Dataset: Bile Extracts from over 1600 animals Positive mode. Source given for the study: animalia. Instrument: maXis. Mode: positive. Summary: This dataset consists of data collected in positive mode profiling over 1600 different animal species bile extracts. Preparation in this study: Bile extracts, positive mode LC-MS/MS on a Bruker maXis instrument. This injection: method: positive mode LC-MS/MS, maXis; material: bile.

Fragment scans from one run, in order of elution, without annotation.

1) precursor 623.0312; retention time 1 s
125.9899 4
269.9368 4
287.9479 5
289.9423 8
290.9274 5
291.9367 5
331.9528 14
333.9484 5
351.9600 11
373.9585 5
393.9691 22
413.9763 15
415.9718 14
455.9871 19
457.9835 6
475.9921 23
477.9884 36
478.9854 4
540.0051 100
541.0096 12
558.0169 32
623.0312 85

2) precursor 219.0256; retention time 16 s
104.1064 32
144.1009 100
145.1037 11

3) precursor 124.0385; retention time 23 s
96.0422 13
106.0288 4
124.0388 100

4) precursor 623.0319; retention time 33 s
269.9362 6
287.9449 7
289.9431 9
290.9292 5
329.9583 5
331.9533 16
351.9603 8
353.9537 6
373.9650 7
393.9697 27
395.9659 6
413.9788 16
415.9708 15
455.9871 27
457.9832 6
475.9927 24
477.9880 44
478.9915 7
540.0059 100
541.0096 12
558.0153 37
623.0327 90

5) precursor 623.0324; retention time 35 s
125.9894 4
287.9479 6
289.9405 8
290.9262 6
291.9387 6
331.9525 10
351.9610 9
353.9504 4
373.9663 6
393.9705 24
395.9676 6
413.9749 16
415.9738 15
455.9866 18
457.9768 7
475.9924 22
477.9900 41
478.9790 5
540.0060 100
541.0081 13
558.0155 34
623.0312 90

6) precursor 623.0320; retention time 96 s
287.9476 5
289.9462 7
290.9285 4
291.9388 5
329.9577 5
331.9543 13
333.9509 4
351.9584 8
353.9566 5
373.9626 4
393.9681 23
413.9753 16
415.9739 15
455.9880 21
457.9846 6
475.9944 22
477.9903 40
478.9859 6
540.0070 100
541.0139 12
558.0162 34
623.0328 87

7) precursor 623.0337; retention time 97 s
287.9471 4
289.9430 7
291.9381 4
329.9614 4
331.9565 13
333.9511 5
351.9625 8
353.9558 6
393.9695 24
395.9640 5
413.9761 15
415.9730 14
455.9874 21
457.9856 6
475.9932 23
477.9896 38
478.9902 5
540.0067 100
541.0100 13
558.0172 31
559.0244 5
623.0329 82

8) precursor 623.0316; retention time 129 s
269.9357 4
287.9431 5
289.9401 8
291.9403 5
329.9597 5
331.9535 14
351.9610 9
353.9594 6
393.9711 24
395.9641 5
413.9792 15
415.9712 15
455.9868 22
457.9845 7
475.9943 22
477.9896 41
478.9840 5
540.0061 100
541.0092 10
558.0176 38
559.0227 5
623.0297 86

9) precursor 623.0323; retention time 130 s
269.9345 5
287.9451 5
289.9430 9
290.9281 6
309.9500 6
331.9520 14
333.9492 5
351.9619 9
353.9554 6
373.9618 4
393.9671 23
413.9767 14
415.9684 11
455.9861 19
457.9856 6
475.9942 24
477.9911 38
478.9802 5
540.0055 100
541.0076 13
558.0182 38
623.0318 96

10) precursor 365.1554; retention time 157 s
305.1567 52
306.1597 9
363.1601 100

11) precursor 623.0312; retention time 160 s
287.9442 6
289.9432 7
290.9292 5
311.9510 4
331.9497 14
333.9503 5
351.9560 9
353.9582 5
393.9689 23
395.9670 4
413.9772 16
415.9757 11
455.9845 21
457.9829 6
475.9934 21
477.9879 39
478.9876 6
540.0072 99
541.0046 15
558.0170 30
559.0131 4
623.0318 100

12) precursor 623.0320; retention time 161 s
269.9380 4
287.9496 5
289.9421 6
291.9373 4
311.9480 5
331.9529 12
351.9611 9
353.9541 6
393.9717 21
395.9670 5
413.9765 18
415.9701 14
455.9854 19
457.9863 6
475.9918 22
477.9885 40
478.9755 6
540.0063 100
541.0046 10
558.0190 34
559.0223 5
623.0306 93

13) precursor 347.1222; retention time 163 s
164.0697 37
166.0443 41
182.0797 27
198.0907 33
208.0592 52
213.0990 26
226.0826 75
227.0770 42
240.0996 59
241.0942 84
242.0946 36
255.1090 26
256.0990 38
259.1123 43
269.0942 43
270.0800 25
283.1131 33
284.0940 57
287.1057 100
301.1209 74
311.0959 24
319.1244 39

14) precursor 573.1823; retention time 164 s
151.0388 10
194.0848 3
207.0650 9
249.0745 100
250.0801 11
252.0753 5
253.0813 8
255.0587 10
261.0820 5
264.0728 3
301.0918 5
346.1055 4
347.1147 7
348.1287 3
356.0917 4
374.1026 16
375.1020 4
392.1229 6
393.1129 4
411.1342 7

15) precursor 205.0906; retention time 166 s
121.0969 11
134.0574 14
137.0047 13
139.0180 17
139.0402 12
145.0194 69
157.1680 12
158.9738 26
160.9745 15
161.0609 96
162.0631 24
162.9956 14
163.0259 50
174.0590 12
174.1016 17
180.0670 15
181.0408 100
183.0760 45
189.0410 48
190.0481 26
196.0726 12
205.0928 57

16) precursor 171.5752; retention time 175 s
98.9658 3
105.0372 62
105.9911 5
106.0293 35
108.0343 6
110.9980 3
119.0605 4
123.0548 100
124.0540 11
128.0471 6
130.0640 3
131.0593 6
133.0388 11
134.0483 17
135.0507 4
147.0491 7
148.0710 4
149.0320 12
149.0732 19
149.9433 6
163.0804 3

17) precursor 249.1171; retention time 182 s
118.9985 5
137.0130 13
139.0469 11
145.0163 6
161.0652 35
163.0296 25
174.0684 10
179.0280 9
181.0372 47
183.0776 34
189.0449 31
195.0545 8
196.0889 5
205.0362 6
205.0895 16
207.0531 96
215.0542 6
225.0634 30
227.1050 54
233.0697 62
234.0677 5
249.1158 100

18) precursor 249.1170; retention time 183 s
100.9904 6
119.0026 5
137.0134 7
139.0517 23
145.0176 14
161.0629 37
163.0275 28
164.0344 5
174.0693 15
181.0393 45
183.0763 29
189.0428 19
196.0544 5
196.0863 7
205.0904 42
207.0518 100
208.0607 5
225.0652 24
227.1009 48
229.1007 6
233.0696 38
249.1152 100

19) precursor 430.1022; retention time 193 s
144.1032 21
157.1005 9
166.0870 10
171.1512 16
185.0440 10
185.0948 9
185.1641 100
186.1666 12
199.1460 11
201.1192 21
203.1199 8
213.1561 48
217.1537 34
231.1694 13
249.0772 27
271.0580 99
283.0628 17
305.0331 11
323.0035 13
323.0388 55
341.0486 14
415.2621 9

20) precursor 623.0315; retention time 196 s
287.9476 4
289.9456 7
290.9256 5
291.9372 4
329.9576 5
331.9557 13
351.9596 9
353.9555 5
373.9632 4
393.9699 20
395.9690 4
413.9773 16
415.9709 13
455.9868 18
457.9814 7
475.9925 24
477.9887 38
478.9832 4
540.0067 100
541.0140 14
558.0170 34
623.0305 95

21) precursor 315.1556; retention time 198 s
133.0870 3
161.0667 4
174.0732 6
181.0373 4
183.0782 5
196.0862 9
205.0910 7
207.0552 11
218.0991 8
225.0661 4
227.1063 3
233.0669 6
240.1105 7
249.1160 4
251.0780 20
252.0884 3
262.1248 2
271.1307 8
277.0947 19
293.1421 24
303.1127 4
315.1551 100

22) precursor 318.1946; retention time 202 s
102.0648 8
108.0503 4
117.0564 5
124.0800 8
131.0669 5
133.0840 100
134.0884 9
159.0838 4
159.1057 6
173.1295 5
177.1148 38
221.1330 8
235.0256 4
239.1516 10
251.0446 4
251.0720 4
275.0865 4
277.0861 4
278.1031 5
283.1069 5
301.1054 5
315.6564 7

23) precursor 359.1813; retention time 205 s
133.0838 3
174.0729 2
177.1103 3
183.0789 1
196.0850 5
205.0912 2
207.0529 3
218.0995 5
227.1029 1
233.0702 3
240.1122 6
249.1146 2
251.0795 6
262.1234 3
271.1297 1
277.0952 7
284.1365 2
315.1558 2
321.1217 3
337.1679 13
337.6710 3
359.1812 100

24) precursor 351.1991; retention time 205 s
117.0896 6
120.0765 6
131.0676 6
133.0852 100
134.0869 6
144.0758 12
173.0845 6
175.0867 8
177.1108 40
189.1033 15
217.1068 5
221.0708 4
221.1410 15
239.1490 11
243.1184 6
251.0845 4
261.1343 5
283.1778 6
287.1381 7
331.1633 10
347.1693 5
349.1755 7

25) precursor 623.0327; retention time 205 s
269.9373 5
287.9475 6
289.9417 8
291.9356 6
311.9421 5
331.9490 12
333.9486 6
351.9606 10
353.9550 5
393.9704 28
395.9623 5
413.9788 16
415.9716 12
455.9875 24
457.9819 6
475.9948 25
477.9882 42
478.9892 5
540.0071 100
541.0142 14
558.0150 33
623.0306 99

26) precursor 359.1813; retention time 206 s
133.0864 10
163.0294 3
174.0751 4
177.1118 9
181.0403 5
196.0815 4
199.1785 4
207.0545 10
218.0997 9
233.0704 9
240.1082 7
249.1151 3
251.0814 20
262.1249 4
277.0964 15
284.1347 3
303.1127 3
315.1570 4
321.1255 9
337.1670 20
337.6703 4
359.1824 100

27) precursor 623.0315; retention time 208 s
125.9904 5
204.9766 4
269.9362 4
289.9440 7
290.9279 5
291.9398 6
331.9546 16
333.9476 5
351.9603 12
353.9526 4
393.9714 26
395.9709 6
413.9760 17
415.9722 15
455.9876 19
457.9845 8
475.9949 26
477.9901 35
540.0051 100
541.0063 12
558.0178 33
623.0316 94

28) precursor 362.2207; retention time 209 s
102.0670 17
111.0747 10
120.0777 11
129.0966 10
133.0874 100
134.0897 11
142.0905 11
153.0896 10
156.0752 16
165.0623 9
166.0643 9
171.1157 9
175.1012 15
177.0475 9
177.1134 35
198.0823 12
227.0953 10
237.1123 10
239.1490 27
299.1024 11
319.1314 13
344.2297 11

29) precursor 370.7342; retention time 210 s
103.0575 25
106.0277 9
116.0686 9
119.0456 14
120.0804 17
121.0221 8
131.0482 100
132.0493 14
133.0583 10
133.0850 82
147.1135 11
175.1111 13
177.1090 15
178.0929 8
188.1122 10
199.1508 8
202.1201 14
220.1056 13
235.1078 9
237.1329 9
239.1520 8
251.0772 13

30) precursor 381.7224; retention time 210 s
103.0397 37
110.0685 38
120.0775 31
133.0822 100
134.0859 25
139.0532 26
157.1031 23
177.1080 61
179.0768 23
207.0581 38
218.0943 28
219.0286 24
227.0796 24
233.0699 24
251.0785 40
277.0923 43
308.1784 23
321.1078 28
326.1689 25
331.2070 44
359.1736 28
375.1972 23

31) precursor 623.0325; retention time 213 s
269.9362 6
287.9461 5
289.9443 7
291.9388 4
331.9542 11
351.9604 10
352.9416 4
353.9547 5
373.9627 6
393.9704 24
395.9658 4
413.9769 15
415.9734 13
455.9876 19
457.9845 7
475.9923 21
477.9896 36
540.0065 100
541.0093 11
558.0151 35
559.0228 4
623.0328 96

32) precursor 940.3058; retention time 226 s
147.0429 100
148.0465 14
309.0954 8
554.1773 20
555.1843 10
602.1786 5
620.1899 25
621.1855 8
638.1964 6
656.2122 18
657.2137 10
674.1375 6
674.2206 34
675.2230 15
686.2043 6
700.2198 9
740.2384 9
776.2641 7
794.2695 7
820.2581 13
821.2629 7
940.3029 21

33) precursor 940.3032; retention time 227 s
147.0440 100
148.0445 12
309.0949 6
554.1811 17
555.1838 9
578.1776 8
590.1644 7
620.1453 7
620.1953 14
621.2003 7
638.2095 8
656.2074 9
657.2008 8
674.2244 31
675.2234 10
700.2211 7
740.2487 6
741.2469 6
776.2524 8
820.2603 9
821.2497 8
940.3132 9

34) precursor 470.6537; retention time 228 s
105.0388 5
119.0461 14
147.0438 100
148.0451 11
165.0455 5
177.0526 6
193.1291 7
195.0640 6
203.0714 8
207.0642 6
213.1288 6
225.1240 9
233.1269 7
245.1260 6
263.0911 6
283.1660 6
302.0912 5
308.0904 5
331.2195 5
341.1911 6
454.1741 7
468.1804 6

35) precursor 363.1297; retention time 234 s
105.0310 6
117.0682 3
213.0983 100
214.0864 18
242.0886 4
301.1257 4
317.1287 4
353.1062 3
363.1285 57

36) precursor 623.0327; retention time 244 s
125.9914 5
274.9324 4
287.9484 5
289.9448 6
290.9258 4
331.9532 13
351.9596 8
353.9590 5
393.9700 22
395.9633 4
413.9737 14
415.9728 16
455.9873 17
457.9847 7
475.9938 24
477.9894 38
478.9745 4
540.0060 100
541.0062 10
558.0149 32
559.0178 4
623.0312 90

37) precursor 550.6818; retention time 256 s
119.0489 10
120.0830 4
126.0237 7
147.0441 100
148.0473 16
149.1022 3
155.0781 4
175.1116 9
187.0809 4
237.1637 5
251.1833 4
253.1830 6
271.2045 7
393.2810 6
409.2722 4
411.2844 7
427.2807 5
518.2867 11
531.3031 3
534.2538 5
534.3005 6
536.3036 4

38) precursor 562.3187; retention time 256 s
95.0886 4
123.1147 4
141.0129 5
144.0950 3
147.0418 10
148.0087 4
157.0437 4
177.0488 5
189.1635 17
190.1689 5
191.0719 3
207.1410 4
207.1734 7
241.1446 3
309.2040 7
386.2866 100
387.2956 34
388.3005 4
562.3198 18

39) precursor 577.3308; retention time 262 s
126.0217 6
133.1002 2
135.1151 5
145.0991 3
148.0029 7
161.1344 2
177.1262 3
194.1111 5
248.0877 2
250.1049 3
253.1947 2
259.1991 6
260.2037 2
384.2236 3
451.2822 11
451.3295 6
452.2300 4
452.3181 29
453.3181 12
504.3029 3
520.3076 2
577.3312 100

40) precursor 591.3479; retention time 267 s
126.0217 2
135.1157 1
148.0024 2
159.1190 2
161.1324 2
168.1028 1
208.1334 3
250.1074 2
259.2050 1
377.2750 1
384.2245 1
414.3139 2
465.3453 7
466.3320 23
467.3399 8
502.3080 1
520.3047 2
536.3096 2
558.2712 2
576.2746 1
589.3564 4
591.3461 100

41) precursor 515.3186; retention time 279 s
126.0205 26
135.1164 6
147.1177 6
161.1309 8
173.0412 18
175.1488 9
201.1633 29
202.1666 6
208.0624 21
215.1792 19
288.1282 8
300.1227 6
302.1370 8
321.2724 20
339.2668 27
365.2620 7
383.2750 71
384.2781 16
464.2808 98
465.2840 21
502.2210 8
515.3176 100

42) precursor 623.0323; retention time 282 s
269.9399 4
289.9450 7
290.9312 4
331.9514 9
351.9598 7
373.9680 5
393.9719 23
413.9769 14
415.9728 13
455.9877 18
457.9881 5
475.9936 20
477.9889 35
478.9904 5
540.0063 96
541.0085 12
558.0178 30
559.0187 5
619.3810 7
620.3824 18
621.3810 8
623.0336 100

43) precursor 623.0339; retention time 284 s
289.9430 8
290.9303 5
291.9366 4
329.9515 4
331.9539 11
333.9498 4
351.9588 8
353.9555 4
393.9692 19
395.9649 5
413.9744 14
415.9737 14
455.9868 18
457.9804 6
475.9950 20
477.9880 37
478.9919 5
540.0071 100
541.0097 12
558.0176 29
620.3759 5
623.0329 99

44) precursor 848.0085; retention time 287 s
379.2992 6
504.3120 43
505.3149 14
506.3160 5
522.3226 100
523.3282 34
524.3254 12
526.2910 3
540.3340 8
541.3327 3
544.3064 4
562.3158 13
563.3199 5
575.3704 5
580.3265 45
581.3304 15
582.3260 5

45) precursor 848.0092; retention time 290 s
379.3020 3
504.3127 42
505.3167 16
506.3035 5
522.3246 100
523.3276 35
524.3218 11
525.3245 3
540.3377 9
541.3383 4
544.3056 5
562.3177 17
563.3152 5
575.3705 4
580.3282 56
581.3294 18
582.3309 6

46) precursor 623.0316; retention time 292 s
269.9349 5
287.9468 5
289.9426 8
290.9269 5
291.9365 5
329.9594 4
331.9521 13
333.9473 4
351.9599 9
353.9534 5
393.9702 25
413.9765 15
415.9724 16
455.9864 23
457.9832 8
475.9929 26
477.9883 40
478.9808 5
540.0055 100
541.0106 14
558.0175 35
623.0322 95

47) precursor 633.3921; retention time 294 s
107.0896 4
121.0990 6
135.1111 3
149.1319 2
161.1338 7
174.1200 2
175.1330 3
187.1453 2
199.1502 5
253.1910 3
259.1905 3
314.0570 3
351.3135 2
507.4081 6
508.3760 31
509.3660 5
522.3214 3
558.2130 3
573.2803 3
591.2510 3
614.2931 3
633.3920 100

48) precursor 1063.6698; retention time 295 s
504.3121 17
505.3176 6
506.3279 100
507.3313 51
508.3288 20
509.3318 4
524.3378 7
525.3445 4

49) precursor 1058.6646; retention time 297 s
506.3281 100
507.3322 33
508.3303 9
524.3389 10
525.3405 3

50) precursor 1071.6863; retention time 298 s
506.3281 100
507.3316 33
508.3300 10
524.3391 37
525.3426 12
526.3441 4
542.3494 13
543.3572 4

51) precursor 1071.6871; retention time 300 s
506.3278 100
507.3327 32
508.3271 10
524.3387 37
525.3419 12
526.3427 4
542.3494 13
543.3522 4

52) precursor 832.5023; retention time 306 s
381.3080 4
506.3290 100
507.3299 34
508.3347 9
524.3438 8
528.3066 9
529.3132 3
544.2731 7
546.3236 8
564.3287 20
565.2936 3
565.3347 6

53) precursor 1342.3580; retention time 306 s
504.3224 4
506.3272 100
507.3332 37
508.3334 11
509.3291 5
524.2278 4
524.3387 79
525.3398 30
526.3407 8
542.3464 37
543.3540 12
544.3448 5
1083.6995 23
1084.7052 15
1085.6348 3
1085.7202 8
1086.7170 3

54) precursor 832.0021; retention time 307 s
201.1638 3
381.3139 3
506.3271 100
507.3331 31
508.3294 9
509.3338 3
524.3411 5
528.3098 10
544.2777 7
546.3221 10
564.3359 22
565.3389 6

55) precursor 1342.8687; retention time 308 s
504.3091 3
506.3293 100
507.3323 30
508.3315 11
524.3407 81
525.3445 25
526.3367 6
542.3485 37
543.3544 13
544.3427 5
564.3307 5
1083.6995 18
1084.6888 13
1085.7064 4

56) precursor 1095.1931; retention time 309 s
506.3281 100
507.3321 27
508.3276 9
522.3309 4
524.3412 41
525.3423 8
526.3372 4
542.3497 16
543.3598 4
546.3244 8
564.3323 54
565.3362 17
566.3307 5
1083.6920 4

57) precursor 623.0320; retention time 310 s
269.9375 5
287.9481 5
289.9420 8
290.9274 5
291.9395 5
331.9525 13
351.9572 11
353.9559 5
373.9654 5
393.9696 23
395.9684 4
413.9765 16
415.9707 16
455.9874 22
457.9845 7
475.9932 26
477.9904 41
478.9886 5
540.0061 100
541.0068 12
558.0182 35
623.0320 91

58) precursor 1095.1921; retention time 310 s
506.3287 100
507.3340 24
508.3306 8
524.3392 40
525.3433 7
542.3516 13
546.3196 7
564.3336 45
565.3396 13
566.3383 6
1083.7019 3

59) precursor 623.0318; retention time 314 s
287.9496 5
289.9427 7
329.9580 4
331.9542 13
333.9504 5
351.9604 9
353.9544 5
373.9638 5
393.9697 24
395.9659 4
413.9755 15
415.9716 15
455.9870 22
457.9839 6
475.9931 24
477.9901 39
478.9896 4
540.0061 100
541.0109 12
558.0167 37
559.0224 5
623.0320 91

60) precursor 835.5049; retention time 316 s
201.1644 3
381.3082 4
506.3264 100
507.3349 37
508.3315 14
509.3324 3
524.3358 5
528.3110 25
529.3109 10
544.2764 4
546.3198 26
547.3251 11
548.3326 3
564.3325 55
565.3368 23
566.3339 7
586.3168 9
